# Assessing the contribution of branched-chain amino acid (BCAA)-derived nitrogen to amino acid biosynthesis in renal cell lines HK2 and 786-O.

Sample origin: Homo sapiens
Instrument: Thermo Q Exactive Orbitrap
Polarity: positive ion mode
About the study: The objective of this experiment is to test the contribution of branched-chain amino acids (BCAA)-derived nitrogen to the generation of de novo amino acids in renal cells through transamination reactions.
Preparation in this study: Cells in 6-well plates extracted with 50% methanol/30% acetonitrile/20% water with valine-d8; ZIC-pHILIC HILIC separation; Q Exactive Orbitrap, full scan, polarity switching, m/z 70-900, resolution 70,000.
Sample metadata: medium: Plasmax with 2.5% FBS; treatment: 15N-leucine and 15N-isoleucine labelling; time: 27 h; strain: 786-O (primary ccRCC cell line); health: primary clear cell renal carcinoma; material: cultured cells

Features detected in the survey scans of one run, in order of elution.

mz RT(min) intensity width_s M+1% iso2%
270.180 7.70 1.1e5 50 - -
133.099 7.70 1.1e5 9 - -
104.066 7.70 9.4e4 15 - -
527.433 7.70 9.0e4 9 - -
88.075 7.72 6.6e5 43 - -
430.070 7.72 2.1e5 28 - -
260.221 7.72 1.6e5 104 - -
116.107 7.72 9.3e4 64 - -
176.989 7.72 8.0e4 80 - -
145.097 7.74 1.9e5 41 - -
261.159 7.74 1.2e5 21 - -
247.078 7.76 6.3e5 21 - -
98.984 7.76 5.5e5 6 - -
82.052 7.76 1.2e5 102 - -
148.034 7.76 1.1e5 18 - -
109.101 7.76 1.0e5 105 - -
167.106 7.76 9.5e4 102 - -
102.127 7.78 3.8e5 117 - -
123.055 7.78 2.8e5 114 - -
390.283 7.78 1.4e5 22 - -
139.086 7.78 9.4e4 10 - -
419.314 7.78 9.4e4 95 - -
233.149 7.78 8.3e4 91 - -
198.088 7.80 4.3e5 24 - -
432.067 7.80 2.0e5 27 - -
246.094 7.80 1.2e5 21 - -
100.075 7.83 2.7e5 117 - -
162.057 7.83 9.0e4 21 - -
298.096 7.85 2.0e5 118 - -
170.117 7.85 1.4e5 105 - -
104.074 7.85 8.1e4 10 - -
166.097 7.87 2.2e5 107 - -
302.146 7.87 1.5e5 89 - -
277.198 7.87 1.3e5 104 - -
283.164 7.87 1.1e5 117 - -
166.053 7.89 9.0e5 18 - -
279.158 7.89 4.7e5 115 - -
207.158 7.89 1.4e5 81 - -
264.158 7.89 1.3e5 82 - -
383.216 7.89 1.1e5 33 - -
149.026 7.89 7.9e4 18 - -
400.886 7.89 7.7e4 15 - -
380.335 7.91 2.0e5 107 - -
188.035 7.91 1.5e5 15 - -
212.086 7.91 1.5e5 33 - -
388.253 7.91 9.2e4 68 - -
172.152 7.91 9.1e4 67 - -
190.049 7.93 1.6e5 101 - -
139.050 7.93 1.5e5 59 - -
247.165 7.93 1.3e5 104 - -
140.010 7.95 3.8e5 112 - -
242.157 7.95 1.6e5 113 - -
225.134 7.95 1.0e5 80 - -
129.127 7.95 1.0e5 90 - -
343.233 7.98 2.1e5 27 - -
180.159 7.98 1.4e5 109 - -
277.088 8.02 7.0e5 22 - -
148.096 8.02 2.0e5 32 - -
556.440 8.04 1.3e5 40 - -
291.020 8.04 1.2e5 21 - -
600.465 8.04 9.0e4 23 - -
395.354 8.04 8.3e4 69 - -
98.984 8.06 6.5e5 19 - -
162.092 8.06 1.4e5 27 - -
115.075 8.06 8.2e4 105 - -
269.039 8.08 1.9e5 19 - -
128.070 8.08 1.6e5 96 - -
175.107 8.10 9.7e5 21 11 -
172.120 8.10 3.8e5 5 - -
197.089 8.10 2.0e5 18 - -
405.198 8.12 2.3e5 83 - -
254.993 8.12 1.2e5 61 - -
276.195 8.14 6.1e5 128 - -
538.161 8.14 1.4e5 125 - -
144.927 8.17 1.1e5 45 - -
183.101 8.17 9.1e4 81 - -
209.153 8.17 8.2e4 32 - -
249.184 8.17 7.6e4 48 - -
129.102 8.19 9.4e4 52 - -
231.123 8.19 8.1e4 67 - -
311.237 8.19 7.9e4 67 - -
142.086 8.21 1.1e5 101 - -
98.984 8.23 6.8e5 26 - -
125.071 8.23 2.6e5 110 - -
125.107 8.25 2.0e5 112 - -
371.112 8.25 1.0e5 20 - -
153.090 8.25 7.9e4 57 - -
212.080 8.25 7.7e4 21 - -
280.164 8.28 2.2e5 110 - -
163.053 8.28 1.6e5 108 - -
117.065 8.28 9.8e4 26 - -
253.179 8.30 2.1e5 119 - -
212.061 8.30 8.3e4 13 - -
197.153 8.30 7.7e4 96 - -
252.002 8.30 7.6e4 61 - -
309.202 8.32 4.2e5 80 17 -
89.071 8.32 1.5e5 114 - -
338.265 8.32 1.1e5 73 - -
146.165 8.34 7.2e5 62 - -
157.169 8.36 6.8e5 132 - -
310.234 8.36 3.6e5 82 - -
316.187 8.36 1.3e5 61 - -
235.153 8.36 8.6e4 76 - -
220.169 8.38 1.0e5 80 - -
250.118 8.38 8.8e4 91 - -
145.985 8.43 4.4e5 91 - -
335.156 8.43 2.3e5 87 - -
344.090 8.43 1.9e5 19 - -
199.180 8.43 1.0e5 68 - -
212.084 8.45 1.8e5 58 - -
128.107 8.45 1.4e5 99 - -
274.909 8.47 1.5e5 37 - -
240.107 8.47 1.3e5 19 - -
112.069 8.47 1.1e5 87 - -
172.169 8.47 9.4e4 72 - -
158.173 8.47 8.1e4 45 - -
168.945 8.49 1.6e5 40 - -
202.921 8.49 1.2e5 40 - -
160.096 8.49 1.1e5 82 - -
318.899 8.49 7.9e4 27 - -
234.917 8.51 3.0e5 40 - -
215.023 8.51 8.9e4 54 - -
332.004 8.53 2.9e5 119 - -
348.989 8.53 1.1e5 44 - -
174.112 8.53 8.8e4 83 - -
154.086 8.53 8.6e4 77 - -
145.979 8.53 8.2e4 72 - -
263.073 8.56 4.4e5 32 11 -
142.122 8.56 2.1e5 132 - -
350.986 8.56 1.1e5 62 - -
348.027 8.56 8.8e4 48 - -
247.226 8.56 7.6e4 86 - -
172.109 8.58 9.5e4 32 - -
301.140 8.60 8.6e4 57 - -
268.892 8.60 7.8e4 37 - -
344.227 8.62 9.2e4 74 - -
88.075 8.64 6.5e5 19 - -
187.998 8.64 1.1e5 60 - -
88.050 8.64 1.0e5 81 - -
254.172 8.64 9.1e4 64 - -
252.996 8.66 5.8e5 126 - -
203.052 8.66 4.4e5 26 - -
234.133 8.66 1.5e5 116 - -
237.169 8.66 9.6e4 76 - -
240.170 8.68 1.5e5 109 - -
223.096 8.68 1.4e5 83 - -
146.081 8.68 1.3e5 24 - -
323.158 8.68 1.0e5 24 - -
121.068 8.71 4.5e5 5 - -
134.081 8.71 1.4e5 33 - -
189.073 8.71 1.0e5 53 - -
147.983 8.73 1.9e5 87 - -
129.077 8.73 1.2e5 60 - -
263.131 8.73 1.1e5 15 - -
180.101 8.73 1.1e5 104 - -
269.993 8.73 1.1e5 13 - -
250.999 8.75 8.9e5 127 - -
98.984 8.75 6.4e5 17 - -
244.078 8.75 1.5e5 30 - -
212.061 8.75 1.3e5 15 - -
413.264 8.75 1.2e5 66 - -
172.115 8.77 9.2e5 122 - -
164.029 8.77 5.7e5 12 - -
305.068 8.77 1.9e5 9 - -
129.065 8.77 1.4e5 19 - -
118.065 8.77 8.0e4 72 - -
212.111 8.77 7.5e4 8 - -
262.128 8.79 9.0e5 18 - -
375.116 8.79 3.7e5 10 - -
346.030 8.79 2.2e5 110 - -
159.157 8.79 8.7e4 32 - -
171.137 8.79 7.7e4 41 - -
120.060 8.81 2.0e5 8 - -
139.050 8.81 1.5e5 11 - -
234.064 8.81 1.2e5 15 - -
120.051 8.81 1.2e5 6 - -
121.062 8.81 1.1e5 14 - -
112.050 8.81 9.9e4 92 - -
156.101 8.81 9.6e4 95 - -
120.080 8.81 8.7e4 19 - -
144.992 8.81 8.7e4 10 - -
168.068 8.81 8.6e4 14 - -
218.061 8.81 7.8e4 14 - -
596.214 8.81 7.5e4 16 - -
275.102 8.83 5.6e5 29 12 -
406.130 8.83 3.6e5 19 - -
136.061 8.83 2.7e5 107 - -
386.124 8.83 2.3e5 19 - -
90.091 8.83 2.2e5 112 - -
212.063 8.83 2.1e5 36 - -
311.025 8.83 2.0e5 9 - -
251.175 8.83 1.6e5 50 - -
244.117 8.83 1.3e5 96 - -
234.087 8.83 1.1e5 10 - -
147.080 8.83 9.2e4 72 - -
215.163 8.83 8.8e4 59 - -
143.106 8.83 8.2e4 87 - -
452.065 8.83 8.0e4 9 - -
445.163 8.85 8.8e5 29 19 -
193.094 8.85 3.9e5 22 - -
233.062 8.85 3.2e5 14 - -
316.981 8.85 2.9e5 29 - -
103.955 8.85 2.9e5 87 - -
161.091 8.85 2.6e5 18 - -
289.255 8.85 1.7e5 38 - -
427.153 8.85 1.6e5 29 - -
103.086 8.85 1.2e5 76 - -
225.122 8.85 1.0e5 68 - -
98.060 8.85 9.6e4 19 - -
188.091 8.85 8.2e4 100 - -
381.072 8.88 7.7e5 27 - -
88.075 8.88 6.2e5 15 - -
141.138 8.88 2.7e5 36 - -
463.977 8.88 1.6e5 9 - -
138.066 8.88 1.5e5 86 - -
446.065 8.88 1.5e5 18 - -
528.068 8.88 1.4e5 9 - -
143.081 8.88 1.4e5 25 - -
358.196 8.88 1.4e5 23 - -
610.973 8.88 9.6e4 6 - -
458.021 8.88 8.8e4 6 - -
212.077 8.88 8.5e4 18 - -
212.105 8.90 4.5e5 34 - -
212.108 8.90 1.7e5 30 - -
274.091 8.90 1.5e5 18 - -
448.062 8.90 1.4e5 15 - -
228.268 8.90 1.3e5 85 - -
306.253 8.90 1.2e5 100 - -
462.145 8.90 1.1e5 83 - -
588.991 8.90 1.1e5 6 - -
220.177 8.90 9.5e4 88 - -
331.152 8.90 9.1e4 10 - -
363.061 8.90 8.1e4 20 - -
385.127 8.92 7.0e5 18 - -
136.021 8.92 6.1e5 78 - -
191.110 8.92 4.6e5 115 - -
423.181 8.92 1.2e5 25 - -
300.200 8.92 1.2e5 94 - -
184.073 8.92 9.1e4 25 - -
316.161 8.92 8.2e4 18 - -
143.048 8.94 4.9e5 6 - -
232.040 8.94 1.4e5 32 - -
237.195 8.94 1.2e5 104 - -
292.102 8.94 9.7e4 14 - -
382.075 8.94 8.5e4 9 - -
420.013 8.96 4.4e5 22 - -
126.017 8.96 3.1e5 8 - -
130.086 8.96 2.3e5 109 - -
148.042 8.96 2.2e5 6 - -
245.079 8.96 2.1e5 11 - -
310.112 8.96 1.8e5 19 - -
151.032 8.96 1.6e5 105 - -
105.953 8.96 1.6e5 88 - -
273.017 8.96 1.4e5 18 - -
297.147 8.96 9.0e4 25 - -
188.127 8.96 8.9e4 15 - -
612.180 8.96 8.5e4 99 - -
382.199 8.96 7.9e4 20 - -
484.104 8.98 8.2e5 15 15 -
315.157 8.98 6.4e5 31 - -
246.021 8.98 1.7e5 20 - -
432.588 8.98 1.3e5 14 - -
126.028 8.98 1.2e5 18 - -
351.112 8.98 1.0e5 8 - -
126.060 8.98 1.0e5 10 - -
525.042 8.98 9.6e4 13 - -
131.117 8.98 8.6e4 82 - -
221.138 8.98 7.6e4 46 - -
359.090 9.00 5.0e5 18 - -
212.086 9.00 3.5e5 33 - -
570.177 9.00 2.5e5 19 - -
212.081 9.00 1.7e5 22 - -
670.042 9.00 1.5e5 14 - -
421.597 9.00 1.3e5 16 - -
611.182 9.00 1.3e5 116 - -
211.169 9.00 1.1e5 20 - -
631.100 9.00 8.9e4 11 - -
249.184 9.00 7.6e4 10 - -
398.031 9.02 5.7e5 18 - -
108.011 9.02 5.4e5 15 - -
127.021 9.02 4.0e5 16 - -
213.093 9.02 3.1e5 34 - -
177.069 9.02 2.5e5 16 - -
248.112 9.02 2.2e5 19 - -
215.094 9.02 2.0e5 33 - -
127.018 9.02 1.8e5 15 - -
376.050 9.02 1.6e5 13 - -
227.102 9.02 1.3e5 104 - -
401.194 9.02 1.3e5 8 - -
609.118 9.02 1.2e5 10 - -
212.009 9.02 1.1e5 15 - -
692.023 9.02 1.1e5 16 - -
236.080 9.02 1.1e5 20 - -
150.037 9.02 9.4e4 37 - -
626.078 9.02 8.1e4 10 - -
152.128 9.02 7.8e4 24 - -
212.114 9.02 7.5e4 14 - -
233.914 9.04 1.0e6 83 - -
143.048 9.04 6.4e5 11 - -
189.030 9.04 2.3e5 22 - -
322.153 9.04 2.3e5 36 - -
212.124 9.04 2.1e5 18 - -
501.064 9.04 1.7e5 10 - -
212.059 9.04 1.5e5 15 - -
648.060 9.04 1.4e5 15 - -
189.123 9.04 1.2e5 38 - -
229.118 9.04 1.2e5 58 - -
111.044 9.04 7.6e4 11 - -
734.133 9.04 7.6e4 9 - -
350.112 9.06 5.2e5 24 - -
523.046 9.06 4.4e5 15 16 -
294.999 9.06 2.5e5 25 - -
270.147 9.06 1.2e5 24 - -
246.132 9.06 1.2e5 9 - -
226.106 9.06 9.7e4 60 - -
149.999 9.06 9.3e4 13 - -
486.100 9.06 7.5e4 10 - -
194.117 9.08 4.9e5 121 - -
506.086 9.08 3.1e5 20 - -
545.028 9.08 2.2e5 19 - -
400.243 9.08 1.9e5 113 - -
237.910 9.11 2.1e5 77 - -
126.009 9.11 1.5e5 11 - -
245.149 9.11 1.4e5 104 - -
344.226 9.11 9.7e4 19 - -
126.061 9.11 8.4e4 11 - -
86.060 9.13 8.0e5 91 - -
88.075 9.13 6.4e5 14 - -
106.086 9.13 5.5e5 20 - -
217.106 9.13 5.1e5 121 - -
441.995 9.13 2.4e5 24 - -
101.115 9.13 1.7e5 77 - -
567.010 9.13 1.5e5 19 - -
217.069 9.13 1.3e5 32 - -
588.991 9.13 1.3e5 12 - -
228.122 9.13 1.1e5 27 - -
147.168 9.13 8.9e4 59 - -
116.070 9.15 6.8e5 17 - -
239.148 9.15 1.9e5 169 - -
257.148 9.15 1.6e5 13 - -
158.096 9.15 1.1e5 103 - -
178.107 9.15 9.9e4 20 - -
610.974 9.15 9.9e4 8 - -
304.299 9.15 9.1e4 15 - -
196.063 9.15 9.1e4 9 - -
204.123 9.15 7.8e4 10 - -
122.060 9.15 7.5e4 17 - -
169.985 9.17 7.7e5 32 - -
90.055 9.17 6.5e5 4 - -
463.977 9.17 1.5e5 14 - -
528.068 9.17 1.2e5 13 - -
343.152 9.19 2.6e5 12 - -
180.044 9.19 2.3e5 96 - -
211.012 9.19 1.4e5 27 - -
262.123 9.19 1.2e5 10 - -
308.090 9.19 9.4e4 36 - -
117.102 9.19 7.8e4 29 - -
110.071 9.21 1.0e6 5 - -
209.978 9.21 1.7e5 20 - -
139.050 9.21 1.4e5 8 - -
427.087 9.21 9.2e4 5 - -
244.078 9.21 8.6e4 10 - -
117.091 9.21 8.3e4 27 - -
335.093 9.24 4.1e5 13 - -
86.096 9.24 9.9e4 5 - -
584.471 9.24 8.4e4 12 - -
189.073 9.24 7.8e4 5 - -
306.245 9.24 7.6e4 14 - -
128.953 9.26 4.1e5 14 - -
332.998 9.26 3.2e5 117 - -
114.055 9.26 2.3e5 10 - -
388.225 9.26 1.8e5 104 - -
142.116 9.26 1.1e5 32 - -
98.984 9.28 7.1e5 18 - -
136.112 9.28 4.4e5 122 - -
203.052 9.28 2.9e5 8 - -
418.051 9.28 2.4e5 10 - -
230.095 9.28 2.2e5 6 - -
111.055 9.28 2.0e5 5 - -
364.341 9.28 1.4e5 5 - -
95.060 9.28 1.3e5 25 - -
220.181 9.30 2.0e5 109 - -
157.073 9.32 4.0e5 9 - -
131.081 9.34 4.0e5 14 - -
91.058 9.36 9.6e5 21 - -
114.127 9.38 8.0e5 15 - -
344.167 9.38 4.3e5 15 - -
98.984 9.42 7.4e5 6 - -
496.214 9.42 3.6e5 8 - -
115.050 9.47 7.1e5 20 - -
87.078 9.49 8.0e5 21 - -
235.024 9.49 7.0e5 21 - -
673.298 9.51 4.1e5 9 - -
264.142 9.51 3.4e5 15 - -
91.988 9.53 2.9e5 19 - -
258.219 9.55 8.0e5 17 - -
291.130 9.55 3.4e5 11 - -
520.247 9.57 3.9e5 11 - -
646.279 9.59 9.7e5 6 - -
258.135 9.59 8.5e5 20 - -
